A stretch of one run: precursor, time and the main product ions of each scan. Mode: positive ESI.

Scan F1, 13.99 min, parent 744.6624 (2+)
105.0699,62; 122.0961,27; 131.0856,13; 355.3002,14; 382.3109,46; 384.3253,100; 386.3387,12; 399.3350,38; 400.3221,24; 401.3517,44; 417.3471,38; 483.2262,13; 663.5799,30; 681.5868,26

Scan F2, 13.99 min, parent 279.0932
669.1212,62; 774.0490,76; 1716.7367,93; 3539.2649,96; 3592.7964,100

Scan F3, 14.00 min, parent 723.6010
59.0493,2; 60.0839,1; 86.0852,1; 187.9218,1; 210.8266,2; 415.8793,2; 627.1469,2; 629.1217,2; 716.6000,2; 723.5998,100

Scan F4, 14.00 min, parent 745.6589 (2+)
105.0699,32; 117.0698,13; 131.0854,17; 145.1002,7; 249.3909,7; 355.2989,11; 367.2998,8; 384.3249,100; 385.3277,26; 401.3520,61; 402.3571,15; 418.3541,7; 486.3505,7; 665.5914,16

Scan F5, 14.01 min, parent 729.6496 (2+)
105.0699,47; 117.0696,32; 131.0857,38; 145.1012,21; 187.1481,9; 355.2993,18; 383.3310,14; 384.3266,100; 385.3269,9; 401.3513,48; 412.3566,79; 429.3845,34; 693.6279,12; 719.1268,7

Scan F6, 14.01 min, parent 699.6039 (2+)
91.9916,19; 105.0701,93; 122.0967,21; 131.0851,22; 145.1011,14; 222.2584,11; 355.3008,16; 382.3090,39; 384.3264,100; 399.3369,44; 400.3205,21; 401.3523,36; 417.3495,19; 681.5836,14

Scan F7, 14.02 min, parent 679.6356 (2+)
91.9919,20; 100.1120,100; 117.1380,33; 126.9198,18; 128.9910,17; 220.8030,17; 260.6535,19; 364.3579,28; 379.3680,39; 381.3826,84; 397.3786,70; 439.4537,17; 643.6137,38; 661.6225,48

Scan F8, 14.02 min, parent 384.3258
51.7073,50; 59.0491,100; 61.3755,54; 64.0118,65; 77.3070,59; 88.0161,66; 101.2425,61; 109.4623,63; 117.4935,57; 125.7436,65; 151.6044,72

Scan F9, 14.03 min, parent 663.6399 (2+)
68.0681,14; 100.1119,50; 153.9213,13; 235.1601,15; 250.8803,14; 267.8795,14; 267.9845,15; 339.0117,19; 354.8618,16; 364.3553,26; 381.3836,100; 484.4562,15; 485.8734,15; 645.6280,46

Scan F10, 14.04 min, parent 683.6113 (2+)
100.1120,59; 101.1153,21; 105.0700,11; 117.0698,8; 117.1387,13; 364.3555,12; 365.3606,23; 366.3636,15; 381.3834,40; 382.3867,93; 383.3900,65; 384.3256,33; 401.3536,9; 647.6349,100

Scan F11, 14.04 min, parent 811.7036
111.0916,100

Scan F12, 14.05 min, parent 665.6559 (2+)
59.0493,15; 100.1118,92; 105.0697,38; 117.0697,40; 117.1386,18; 131.0856,32; 145.1008,15; 364.3559,16; 366.3708,22; 381.3824,100; 383.3995,94; 384.3245,71; 647.6438,73; 671.3549,12

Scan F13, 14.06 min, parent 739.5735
59.0606,60; 344.0338,25; 484.9633,28; 514.4802,27; 702.7935,26; 739.5781,100

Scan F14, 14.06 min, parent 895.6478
70.0952,4; 91.9976,8; 116.9680,45; 195.0360,100; 233.8235,5; 502.2223,5; 542.6341,5; 650.4048,5; 656.0341,5; 878.8961,5

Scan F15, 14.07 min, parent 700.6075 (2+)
60.3559,21; 73.6871,22; 105.0697,80; 131.0854,38; 272.5921,22; 382.3083,24; 384.3263,100; 385.3305,73; 418.3505,33; 440.9317,27

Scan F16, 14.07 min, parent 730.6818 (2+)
105.0698,45; 117.0695,12; 122.0965,9; 131.0855,15; 355.2995,11; 384.3264,64; 385.3289,12; 386.3413,100; 401.3524,28; 402.3551,6; 403.3671,30; 412.3568,10; 413.3605,13; 667.6091,10

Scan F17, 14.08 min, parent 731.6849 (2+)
105.0697,53; 106.0736,10; 131.0854,12; 145.1012,12; 356.3016,10; 384.3259,59; 385.3289,58; 386.3401,60; 387.3446,100; 401.3506,22; 402.3554,22; 403.3622,12; 404.3705,20; 668.6113,10

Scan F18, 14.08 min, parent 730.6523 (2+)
105.0698,47; 117.0698,11; 122.0961,5; 131.0854,15; 145.1008,8; 355.2977,10; 384.3257,62; 385.3294,12; 386.3411,100; 401.3524,29; 403.3682,21; 412.3574,6; 413.3592,14; 667.6075,7

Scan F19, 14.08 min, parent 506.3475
58.0446,66; 61.9166,66; 144.0809,92; 211.8011,100; 358.7141,83

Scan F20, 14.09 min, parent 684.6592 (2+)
100.1120,76; 101.1156,23; 105.0698,27; 117.0699,13; 131.0853,18; 366.3627,25; 381.3848,36; 382.3871,75; 383.3898,100; 384.3262,47; 384.3919,40; 385.3294,69; 402.3553,23; 648.6384,96

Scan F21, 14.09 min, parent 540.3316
101.1028,82; 168.0908,100; 295.9600,81; 469.8849,84; 473.9473,91

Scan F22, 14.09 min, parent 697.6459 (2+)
81.4312,20; 91.9976,40; 100.1119,83; 102.8899,23; 120.1349,19; 250.8460,20; 355.9025,28; 364.3572,24; 380.3577,25; 381.3834,100; 397.3736,48; 497.0825,24; 643.6173,33; 656.0358,23

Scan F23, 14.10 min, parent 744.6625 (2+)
105.0698,72; 117.0698,18; 122.0964,19; 355.2966,14; 382.3097,23; 384.3254,100; 386.3401,14; 399.3348,25; 400.3195,30; 401.3526,36; 417.3478,22; 454.5790,11; 663.5786,18; 681.5941,18

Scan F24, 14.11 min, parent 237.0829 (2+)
116.9679,100; 134.9784,15; 152.9891,4; 195.0361,36

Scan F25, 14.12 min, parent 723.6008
59.0180,1; 59.0494,1; 66.0364,1; 129.1627,1; 163.0482,1; 235.0627,1; 266.8557,1; 284.9487,1; 340.3116,1; 437.7034,1; 599.1448,1; 723.6002,100

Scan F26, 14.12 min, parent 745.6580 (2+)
91.9911,5; 105.0698,21; 117.0696,9; 122.0964,4; 131.0856,12; 145.1008,8; 215.1791,5; 355.3006,14; 367.2980,6; 384.3257,100; 385.3278,8; 399.3389,5; 401.3528,57; 665.5996,18

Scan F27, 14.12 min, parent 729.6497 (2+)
78.4921,9; 105.0698,47; 117.0695,13; 131.0856,26; 145.1009,14; 200.3206,9; 298.8050,9; 355.2992,18; 383.3285,13; 384.3258,100; 401.3536,63; 412.3568,88; 429.3850,34; 618.6320,9

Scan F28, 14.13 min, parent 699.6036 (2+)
105.0698,80; 122.0963,25; 127.6282,14; 131.0860,32; 143.0856,15; 215.3248,14; 284.0670,13; 382.3102,33; 384.3263,100; 399.3339,26; 400.3192,30; 401.3526,54; 417.3475,41; 681.5880,21

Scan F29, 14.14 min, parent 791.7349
111.0916,100; 336.1174,2; 385.9789,2; 518.8463,2; 523.4838,2; 598.2486,2; 687.3409,2

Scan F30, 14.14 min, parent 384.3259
57.0699,65; 59.0492,100; 68.0368,58; 68.9754,57; 73.0283,82; 103.0753,83; 137.0106,68; 365.7822,64

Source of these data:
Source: Homo sapiens
Mass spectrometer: Thermo Q Exactive Orbitrap
Preparation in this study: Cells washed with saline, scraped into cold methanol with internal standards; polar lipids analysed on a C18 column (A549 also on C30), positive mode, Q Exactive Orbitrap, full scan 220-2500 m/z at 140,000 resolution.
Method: reversed phase C30, positive mode
Time: 24 hours
Strain: A549
Genotype: wild type
Material: lung cancer cells
Study: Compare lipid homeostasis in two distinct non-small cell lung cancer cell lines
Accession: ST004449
